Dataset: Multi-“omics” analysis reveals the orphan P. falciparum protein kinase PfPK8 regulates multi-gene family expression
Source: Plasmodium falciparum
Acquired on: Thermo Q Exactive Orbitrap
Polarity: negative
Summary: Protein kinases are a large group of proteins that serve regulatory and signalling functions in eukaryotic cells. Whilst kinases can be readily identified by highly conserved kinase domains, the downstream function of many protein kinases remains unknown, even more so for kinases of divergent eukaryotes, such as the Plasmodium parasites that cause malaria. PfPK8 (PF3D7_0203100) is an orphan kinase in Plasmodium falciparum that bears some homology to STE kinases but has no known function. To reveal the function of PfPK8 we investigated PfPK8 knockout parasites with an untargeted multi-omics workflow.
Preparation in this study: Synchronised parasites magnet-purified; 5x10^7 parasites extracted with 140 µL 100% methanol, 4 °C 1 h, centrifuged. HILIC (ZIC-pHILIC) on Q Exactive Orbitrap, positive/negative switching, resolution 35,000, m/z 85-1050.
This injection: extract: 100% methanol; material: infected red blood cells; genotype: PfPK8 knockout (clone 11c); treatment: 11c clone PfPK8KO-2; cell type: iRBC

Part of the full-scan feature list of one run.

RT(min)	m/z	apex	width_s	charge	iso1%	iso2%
12.19	533.253	1.7e5	17	-	-	-
12.19	760.425	6.9e4	14	-	-	-
12.19	162.839	5.3e4	7	-	-	-
12.21	94.925	3.0e5	7	-	-	-
12.21	757.424	1.4e5	16	1	47	-
12.21	201.077	6.7e4	19	-	-	-
12.24	759.422	1.8e5	15	-	-	-
12.26	211.002	9.8e4	15	-	-	-
12.26	140.919	7.9e4	20	-	-	-
12.28	215.056	4.6e4	21	-	-	-
12.29	245.114	3.6e5	18	-	-	-
12.29	290.088	1.9e5	19	-	-	-
12.29	256.059	1.8e5	19	-	-	-
12.29	241.094	1.5e5	19	-	-	-
12.29	356.219	5.2e4	21	-	-	-
12.31	132.868	4.1e5	50	-	-	-
12.31	186.019	3.3e5	13	-	-	-
12.31	121.030	2.7e5	122	-	-	-
12.31	299.136	1.7e5	16	1	15	-
12.31	216.099	1.3e5	13	-	-	-
12.31	188.016	1.3e5	14	-	-	-
12.31	138.875	1.2e5	21	-	-	-
12.31	303.933	9.9e4	11	-	-	-
12.31	244.119	9.0e4	30	-	-	-
12.31	301.936	8.7e4	11	-	-	-
12.31	142.917	7.4e4	16	-	-	-
12.31	243.135	6.8e4	26	-	-	-
12.31	642.347	6.3e4	10	-	-	-
12.31	405.109	5.7e4	10	-	-	-
12.31	519.296	5.0e4	16	-	-	-
12.31	406.210	4.6e4	19	-	-	-
12.32	405.228	1.9e5	50	-	-	-
12.32	161.046	1.4e5	25	-	-	-
12.32	177.041	8.1e4	16	-	-	-
12.32	294.179	6.6e4	111	-	-	-
12.32	729.468	4.9e4	17	-	-	-
12.34	389.168	3.0e5	15	1	19	-
12.34	112.976	3.0e5	14	-	-	-
12.34	112.996	1.6e5	5	-	-	-
12.34	423.208	1.4e5	46	-	-	-
12.34	318.077	1.2e5	24	-	-	-
12.34	98.959	1.1e5	14	-	-	-
12.34	491.308	8.6e4	34	-	-	-
12.34	436.230	6.8e4	20	-	-	-
12.34	179.039	5.2e4	4	-	-	-
12.34	487.230	4.9e4	14	-	-	-
12.36	128.072	4.4e5	13	-	-	-
12.36	258.135	1.5e5	46	-	-	-
12.36	276.109	9.2e4	14	-	-	-
12.36	223.992	6.3e4	11	-	-	-
12.36	312.086	4.6e4	13	-	-	-
12.37	247.047	4.6e4	11	-	-	-
12.39	335.113	1.2e5	11	-	-	-
12.39	939.643	9.3e4	20	-	-	-
12.39	221.994	8.7e4	13	-	-	-
12.39	141.031	7.8e4	11	-	-	-
12.39	191.056	7.4e4	18	-	-	-
12.39	258.056	5.7e4	16	-	-	-
12.39	207.054	5.6e4	10	-	-	-
12.39	217.030	5.0e4	16	-	-	-
12.41	96.976	3.4e5	4	-	-	-
12.41	171.078	3.3e5	13	-	-	-
12.41	164.048	1.9e5	9	-	-	-
12.41	303.002	1.2e5	12	-	-	-
12.41	136.878	1.1e5	17	-	-	-
12.41	265.132	8.5e4	24	-	-	-
12.41	462.140	8.0e4	12	-	-	-
12.41	166.046	7.1e4	9	-	-	-
12.41	475.306	6.4e4	21	-	-	-
12.41	96.957	5.9e4	8	-	-	-
12.41	330.156	4.6e4	9	-	-	-
12.42	112.992	2.0e5	15	-	-	-
12.42	277.132	1.7e5	26	1	10	-
12.42	426.163	1.7e5	13	-	-	-
12.42	386.238	1.6e5	167	-	-	-
12.42	863.566	1.3e5	37	1	47	-
12.42	437.224	1.1e5	24	1	15	-
12.42	363.971	7.2e4	14	-	-	-
12.42	344.040	5.5e4	5	-	-	-
12.44	421.211	3.8e5	47	-	-	-
12.44	164.035	3.2e5	44	-	-	-
12.44	435.227	2.9e5	42	-	-	-
12.44	243.099	1.4e5	34	-	-	-
12.44	597.387	1.1e5	27	1	41	-
12.44	225.099	1.1e5	11	-	-	-
12.44	249.057	6.2e4	10	-	-	-
12.44	130.957	5.9e4	13	-	-	-
12.44	385.137	5.3e4	11	-	-	-
12.44	210.842	5.0e4	12	-	-	-
12.45	329.153	1.7e5	38	-	-	-
12.45	303.084	1.6e5	20	-	-	-
12.45	258.182	1.5e5	22	-	-	-
12.45	313.042	1.0e5	14	-	-	-
12.45	293.128	8.7e4	24	-	-	-
12.45	294.159	7.6e4	11	-	-	-
12.45	331.149	7.1e4	8	-	-	-
12.45	120.046	6.8e4	5	-	-	-
12.45	208.935	6.7e4	17	-	-	-
12.45	112.970	6.6e4	15	-	-	-
12.45	298.116	6.6e4	14	-	-	-
